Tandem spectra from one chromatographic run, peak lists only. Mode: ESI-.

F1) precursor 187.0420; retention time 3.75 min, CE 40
strong (>30%): 115.021 187.042
weak (<5%): 71.014

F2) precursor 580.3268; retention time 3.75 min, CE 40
strong (>30%): 78.959 152.996 279.234 433.238 514.253 566.946

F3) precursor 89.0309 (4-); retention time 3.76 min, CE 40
strong (>30%): 71.014 87.009
medium (5-30%): 54.990 72.633 78.331 81.913 96.521 101.612 133.368

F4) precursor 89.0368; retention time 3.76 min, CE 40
strong (>30%): 71.014 87.009
medium (5-30%): 50.006

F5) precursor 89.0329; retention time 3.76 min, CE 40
strong (>30%): 60.490 71.014 71.525 72.238 72.711 87.009

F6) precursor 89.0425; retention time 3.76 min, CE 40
strong (>30%): 71.014 87.009

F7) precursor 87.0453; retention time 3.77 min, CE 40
strong (>30%): 87.045
medium (5-30%): 54.886 71.592 77.964

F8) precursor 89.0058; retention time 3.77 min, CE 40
strong (>30%): 71.014 85.962 87.009

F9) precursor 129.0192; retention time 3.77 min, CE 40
strong (>30%): 56.388 85.029

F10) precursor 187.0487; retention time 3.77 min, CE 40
strong (>30%): 115.021
weak (<5%): 71.014

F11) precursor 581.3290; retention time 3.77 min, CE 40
strong (>30%): 61.988 78.959 87.985 174.184 226.072 304.256 549.821 564.375

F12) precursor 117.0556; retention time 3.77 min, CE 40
strong (>30%): 99.926

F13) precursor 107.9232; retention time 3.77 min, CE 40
strong (>30%): 99.926
medium (5-30%): 62.631 72.467 84.978

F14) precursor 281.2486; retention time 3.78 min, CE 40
strong (>30%): 281.249
weak (<5%): 61.988 100.933

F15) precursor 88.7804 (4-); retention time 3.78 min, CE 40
strong (>30%): 71.014 87.009 112.979 136.528 138.968 150.540 162.077 331.605 345.012

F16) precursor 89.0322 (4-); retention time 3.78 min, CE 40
strong (>30%): 71.014 87.009

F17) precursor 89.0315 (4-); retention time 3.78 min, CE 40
strong (>30%): 71.014 87.009

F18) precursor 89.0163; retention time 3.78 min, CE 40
strong (>30%): 51.834 71.014 78.492 87.009

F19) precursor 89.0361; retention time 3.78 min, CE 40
strong (>30%): 55.649 68.328 71.014 87.009

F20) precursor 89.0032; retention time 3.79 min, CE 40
strong (>30%): 71.014 87.009

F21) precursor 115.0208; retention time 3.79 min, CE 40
strong (>30%): 97.931
medium (5-30%): 115.021
weak (<5%): 64.071

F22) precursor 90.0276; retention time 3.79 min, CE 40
strong (>30%): 90.028
weak (<5%): 55.829

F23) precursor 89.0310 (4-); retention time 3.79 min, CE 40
strong (>30%): 63.910 66.589 69.663 71.014 72.727 78.321 87.009 179.052 318.493

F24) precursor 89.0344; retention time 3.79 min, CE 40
strong (>30%): 51.156 71.014 87.009 87.485

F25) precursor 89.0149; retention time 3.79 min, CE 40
strong (>30%): 71.014 76.064 85.894 87.009

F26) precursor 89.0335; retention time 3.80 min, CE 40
strong (>30%): 71.014 87.009

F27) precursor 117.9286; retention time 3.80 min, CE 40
strong (>30%): 100.926 117.929

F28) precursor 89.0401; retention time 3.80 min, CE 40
strong (>30%): 63.094 71.014 87.009

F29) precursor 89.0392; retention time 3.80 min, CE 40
strong (>30%): 71.014

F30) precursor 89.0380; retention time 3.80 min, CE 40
strong (>30%): 71.014 87.009

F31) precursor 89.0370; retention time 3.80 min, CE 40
strong (>30%): 71.014 87.009

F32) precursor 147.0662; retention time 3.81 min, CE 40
strong (>30%): 95.086 104.195 139.683

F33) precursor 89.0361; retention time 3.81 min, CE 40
strong (>30%): 71.014 87.009
medium (5-30%): 72.993

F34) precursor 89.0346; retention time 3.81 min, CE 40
strong (>30%): 71.014 87.009

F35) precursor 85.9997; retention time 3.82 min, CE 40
strong (>30%): 86.000
weak (<5%): 58.800

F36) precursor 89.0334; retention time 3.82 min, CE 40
strong (>30%): 54.430 56.621 71.014

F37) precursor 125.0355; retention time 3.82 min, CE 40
strong (>30%): 57.009 57.728 62.793 69.382 85.860 87.955 95.286 125.036

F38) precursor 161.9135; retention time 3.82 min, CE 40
strong (>30%): 115.921
medium (5-30%): 161.913
weak (<5%): 144.891

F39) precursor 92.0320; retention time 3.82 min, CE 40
strong (>30%): 74.991 75.990 92.032
medium (5-30%): 75.994 77.056

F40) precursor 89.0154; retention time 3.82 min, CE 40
strong (>30%): 71.014 87.009
medium (5-30%): 72.993

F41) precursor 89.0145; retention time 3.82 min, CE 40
strong (>30%): 71.014 87.009

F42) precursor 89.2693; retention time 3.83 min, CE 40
strong (>30%): 58.257 59.646 66.093 67.875

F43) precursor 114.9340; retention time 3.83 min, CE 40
strong (>30%): 97.931 114.934
weak (<5%): 71.050 80.055

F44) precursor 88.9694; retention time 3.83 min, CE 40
strong (>30%): 60.028 70.949 71.014

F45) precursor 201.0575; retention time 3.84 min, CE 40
strong (>30%): 115.021 201.058

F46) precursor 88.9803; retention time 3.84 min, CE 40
strong (>30%): 71.014 78.105 78.957

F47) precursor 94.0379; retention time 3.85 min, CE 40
strong (>30%): 94.038
medium (5-30%): 76.970
weak (<5%): 66.043 67.483 78.816

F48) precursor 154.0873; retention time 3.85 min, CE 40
strong (>30%): 85.004 127.026 154.087
medium (5-30%): 66.009
weak (<5%): 51.960 110.061

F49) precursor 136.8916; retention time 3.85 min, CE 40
strong (>30%): 136.892
medium (5-30%): 65.002
weak (<5%): 99.926

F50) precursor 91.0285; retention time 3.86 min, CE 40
strong (>30%): 74.991 91.029
medium (5-30%): 59.967

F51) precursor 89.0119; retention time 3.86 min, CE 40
strong (>30%): 58.291 59.582 66.847 71.014

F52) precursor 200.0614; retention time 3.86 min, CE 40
strong (>30%): 114.024 200.061
medium (5-30%): 99.926 115.021

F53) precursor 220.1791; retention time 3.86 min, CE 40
strong (>30%): 220.179
medium (5-30%): 148.053 205.124
weak (<5%): 55.036 55.044 148.992 202.850

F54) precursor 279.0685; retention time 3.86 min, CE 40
strong (>30%): 279.069
medium (5-30%): 96.960 101.005 115.021 119.050 172.018 204.008 207.047

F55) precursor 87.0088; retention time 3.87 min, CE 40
strong (>30%): 87.009
medium (5-30%): 55.797

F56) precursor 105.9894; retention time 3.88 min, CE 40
strong (>30%): 59.996 78.959
medium (5-30%): 74.551 105.989
weak (<5%): 56.628

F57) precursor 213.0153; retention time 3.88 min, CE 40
strong (>30%): 79.957 197.992 213.015
medium (5-30%): 80.965 124.936 133.049
weak (<5%): 80.957 197.971

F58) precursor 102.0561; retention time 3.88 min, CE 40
strong (>30%): 73.030 102.056
medium (5-30%): 59.014 96.860

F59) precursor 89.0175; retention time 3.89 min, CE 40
strong (>30%): 58.154 58.692 81.426

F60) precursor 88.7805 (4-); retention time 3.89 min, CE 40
strong (>30%): 60.420 68.842 71.014 101.746 139.388 204.147

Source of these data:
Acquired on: Thermo Q Exactive HF-X Orbitrap
Study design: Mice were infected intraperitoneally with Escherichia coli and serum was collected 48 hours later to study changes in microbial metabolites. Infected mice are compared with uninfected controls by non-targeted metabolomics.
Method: negative ion data-dependent MS/MS
Run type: pooled QC
This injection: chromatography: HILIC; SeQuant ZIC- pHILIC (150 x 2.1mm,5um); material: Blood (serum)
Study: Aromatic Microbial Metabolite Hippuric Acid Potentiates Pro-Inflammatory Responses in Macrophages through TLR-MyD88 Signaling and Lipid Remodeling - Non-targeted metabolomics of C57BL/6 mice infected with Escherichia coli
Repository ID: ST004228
